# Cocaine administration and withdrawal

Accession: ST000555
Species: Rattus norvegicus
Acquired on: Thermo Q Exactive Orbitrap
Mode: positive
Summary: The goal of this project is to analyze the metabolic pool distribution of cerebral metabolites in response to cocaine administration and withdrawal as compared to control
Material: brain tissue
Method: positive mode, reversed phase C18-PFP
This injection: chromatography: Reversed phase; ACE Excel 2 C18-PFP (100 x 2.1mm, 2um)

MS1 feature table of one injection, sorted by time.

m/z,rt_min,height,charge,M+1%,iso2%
843.3,3.13,2.7e4,-,-,-
661.8,3.13,7.4e4,-,-,-
798.5,3.13,7.1e4,-,-,-
993.8,3.13,6.9e4,1,46,-
906.7,3.13,6.3e4,1,61,-
785.4,3.13,6.0e4,-,-,-
659.4,3.13,5.8e4,1,51,-
993.2,3.13,5.6e4,-,-,-
734.0,3.13,4.9e4,-,-,-
792.4,3.13,4.8e4,-,-,-
779.9,3.13,4.4e4,-,-,-
748.5,3.13,4.1e4,-,-,-
962.8,3.13,3.7e4,-,-,-
686.6,3.13,3.5e4,-,-,-
865.2,3.13,3.4e4,-,-,-
778.8,3.13,3.0e4,-,-,-
844.8,3.13,2.9e4,-,-,-
653.8,3.13,2.9e4,-,-,-
605.9,3.14,8.7e4,-,-,-
156.1,3.14,8.4e4,-,-,-
702.0,3.14,7.1e4,-,-,-
920.9,3.14,5.9e4,-,-,-
348.2,3.14,5.6e4,-,-,-
822.4,3.14,5.2e4,-,-,-
155.1,3.14,4.6e4,-,-,-
737.5,3.14,4.4e4,-,-,-
857.8,3.14,4.4e4,-,-,-
747.7,3.14,4.2e4,-,-,-
846.4,3.14,4.1e4,1,85,-
283.9,3.14,4.1e4,-,-,-
656.8,3.14,3.8e4,-,-,-
798.9,3.14,3.7e4,-,-,-
637.4,3.14,3.6e4,-,-,-
564.8,3.14,3.5e4,1,51,-
850.5,3.14,3.4e4,-,-,-
708.4,3.14,3.2e4,-,-,-
885.4,3.14,2.9e4,-,-,-
277.0,3.14,2.8e4,-,-,-
560.6,3.14,2.8e4,-,-,-
880.2,3.14,2.7e4,-,-,-
810.3,3.15,1.3e5,-,-,-
455.0,3.15,1.2e5,1,23,-
138.2,3.15,1.1e5,-,-,-
760.1,3.15,1.1e5,-,-,-
805.2,3.15,9.7e4,1,32,-
823.5,3.15,7.6e4,-,-,-
816.7,3.15,6.5e4,-,-,-
772.0,3.15,6.0e4,1,78,-
895.8,3.15,5.8e4,1,42,-
685.3,3.15,5.3e4,-,-,-
835.0,3.15,5.1e4,1,49,-
707.8,3.15,4.7e4,-,-,-
691.7,3.15,4.4e4,-,-,-
641.1,3.15,3.6e4,-,-,-
850.8,3.15,3.5e4,-,-,-
782.7,3.15,3.4e4,-,-,-
781.9,3.15,3.1e4,-,-,-
849.6,3.15,2.9e4,-,-,-
808.6,3.15,2.8e4,-,-,-
786.1,3.15,2.7e4,-,-,-
645.7,3.15,2.6e4,-,-,-
694.7,3.15,1.0e5,1,39,-
908.8,3.15,8.9e4,-,-,-
502.2,3.15,6.8e4,-,-,-
759.8,3.15,6.0e4,-,-,-
617.7,3.15,4.2e4,-,-,-
926.8,3.15,3.3e4,-,-,-
917.8,3.15,3.1e4,-,-,-
615.0,3.15,2.9e4,-,-,-
665.6,3.15,2.9e4,1,45,-
859.5,3.15,2.9e4,-,-,-
636.4,3.15,2.7e4,-,-,-
634.9,3.15,2.7e4,-,-,-
902.3,3.15,2.7e4,-,-,-
597.0,3.16,9.8e4,-,-,-
188.1,3.16,6.1e4,-,-,-
908.1,3.16,4.8e4,-,-,-
304.2,3.16,4.2e4,-,-,-
905.9,3.16,3.7e4,-,-,-
506.4,3.16,3.5e4,-,-,-
845.6,3.16,2.9e4,-,-,-
749.4,3.16,2.9e4,-,-,-
755.0,3.17,5.6e4,1,39,-
540.3,3.17,4.1e4,-,-,-
724.6,3.17,3.8e4,-,-,-
561.6,3.17,3.2e4,-,-,-
804.0,3.17,2.7e4,-,-,-
686.1,3.17,2.7e4,-,-,-
594.4,3.18,6.2e4,1,31,-
726.2,3.18,4.5e4,-,-,-
319.3,3.18,2.8e4,-,-,-
307.4,3.18,2.7e4,-,-,-
769.5,3.18,1.3e5,1,31,-
736.3,3.18,4.7e4,-,-,-
645.1,3.18,4.1e4,-,-,-
228.1,3.18,3.6e4,-,-,-
683.9,3.18,3.4e4,-,-,-
583.7,3.19,8.1e4,1,28,-
839.1,3.19,5.7e4,-,-,-
359.2,3.19,4.1e4,-,-,-
143.2,3.19,3.7e4,-,-,-
839.8,3.19,3.5e4,-,-,-
583.1,3.20,1.1e5,-,-,-
479.3,3.20,3.0e4,-,-,-
588.0,3.20,2.8e4,-,-,-
913.0,3.20,2.6e4,1,71,-
792.2,3.20,1.2e5,-,-,-
601.6,3.20,1.1e5,-,-,-
815.4,3.20,9.0e4,-,-,-
816.1,3.20,7.8e4,-,-,-
915.3,3.20,4.0e4,1,56,-
525.4,3.20,3.6e4,-,-,-
713.0,3.21,3.5e4,-,-,-
947.3,3.21,3.1e4,-,-,-
914.8,3.21,3.0e4,1,75,-
785.4,3.22,1.0e5,1,33,-
794.7,3.22,2.9e4,-,-,-
698.0,3.22,7.4e4,-,-,-
771.0,3.22,6.2e4,-,-,-
377.9,3.22,5.5e4,-,-,-
361.1,3.22,4.6e4,-,-,-
582.5,3.22,4.6e4,-,-,-
809.1,3.22,4.3e4,-,-,-
232.1,3.22,4.0e4,-,-,-
704.3,3.22,3.6e4,-,-,-
362.2,3.22,3.4e4,1,27,-
939.2,3.22,3.3e4,-,-,-
730.3,3.22,3.2e4,-,-,-
712.0,3.22,2.8e4,-,-,-
762.3,3.23,1.1e5,-,-,-
940.7,3.23,5.1e4,-,-,-
678.2,3.23,4.2e4,-,-,-
775.3,3.23,4.1e4,1,58,-
313.1,3.23,3.4e4,-,-,-
788.6,3.23,3.3e4,-,-,-
678.9,3.23,3.3e4,-,-,-
672.6,3.23,3.2e4,-,-,-
761.1,3.23,3.1e4,-,-,-
250.1,3.23,3.0e4,-,-,-
92.4,3.23,2.7e4,-,-,-
718.5,3.24,7.1e4,-,-,-
911.9,3.24,3.6e4,-,-,-
904.4,3.24,2.6e4,-,-,-
892.9,3.25,9.8e4,-,-,-
897.8,3.25,8.1e4,-,-,-
495.2,3.25,6.7e4,-,-,-
496.2,3.25,4.8e4,1,40,-
172.2,3.25,4.2e4,-,-,-
632.8,3.25,4.1e4,-,-,-
176.1,3.25,3.3e4,-,-,-
633.2,3.25,1.2e5,-,-,-
714.3,3.25,4.1e4,-,-,-
969.0,3.25,3.1e4,-,-,-
315.2,3.26,8.3e4,-,-,-
861.0,3.26,6.6e4,1,27,-
746.3,3.26,6.6e4,-,-,-
750.8,3.26,6.1e4,1,52,-
316.2,3.26,4.5e4,-,-,-
864.3,3.26,4.4e4,-,-,-
743.1,3.26,3.1e4,-,-,-
641.9,3.26,3.0e4,-,-,-
808.1,3.26,2.9e4,-,-,-
752.8,3.27,8.9e4,1,64,-
688.7,3.27,5.3e4,1,31,-
723.4,3.27,4.9e4,-,-,-
622.8,3.27,4.6e4,-,-,-
550.3,3.27,3.0e4,-,-,-
902.5,3.27,6.1e4,1,73,-
860.3,3.27,5.9e4,-,-,-
328.3,3.27,2.8e4,-,-,-
731.0,3.28,8.3e4,-,-,-
638.4,3.28,7.5e4,-,-,-
194.1,3.28,6.4e4,-,-,-
209.0,3.28,3.6e4,-,-,-
900.7,3.28,3.6e4,-,-,-
206.9,3.28,3.2e4,-,-,-
732.7,3.29,6.3e4,-,-,-
733.5,3.29,6.2e4,-,-,-
731.7,3.29,5.7e4,-,-,-
866.3,3.29,5.1e4,1,36,-
177.0,3.29,3.8e4,-,-,-
640.2,3.29,3.2e4,1,52,-
872.8,3.29,2.6e4,-,-,-
621.6,3.29,1.3e5,-,-,-
192.1,3.29,7.5e4,-,-,-
744.4,3.29,4.7e4,-,-,-
522.1,3.29,3.6e4,-,-,-
569.4,3.29,3.2e4,-,-,-
880.0,3.29,2.8e4,-,-,-
743.8,3.30,7.9e4,-,-,-
248.1,3.30,5.4e4,-,-,-
547.3,3.30,4.0e4,-,-,-
811.2,3.31,3.8e4,-,-,-
661.0,3.31,3.2e4,-,-,-
811.7,3.31,3.1e4,-,-,-
940.2,3.31,2.8e4,-,-,-
880.7,3.31,2.7e4,-,-,-
462.3,3.32,6.8e4,-,-,-
918.1,3.32,6.2e4,-,-,-
769.6,3.32,5.9e4,-,-,-
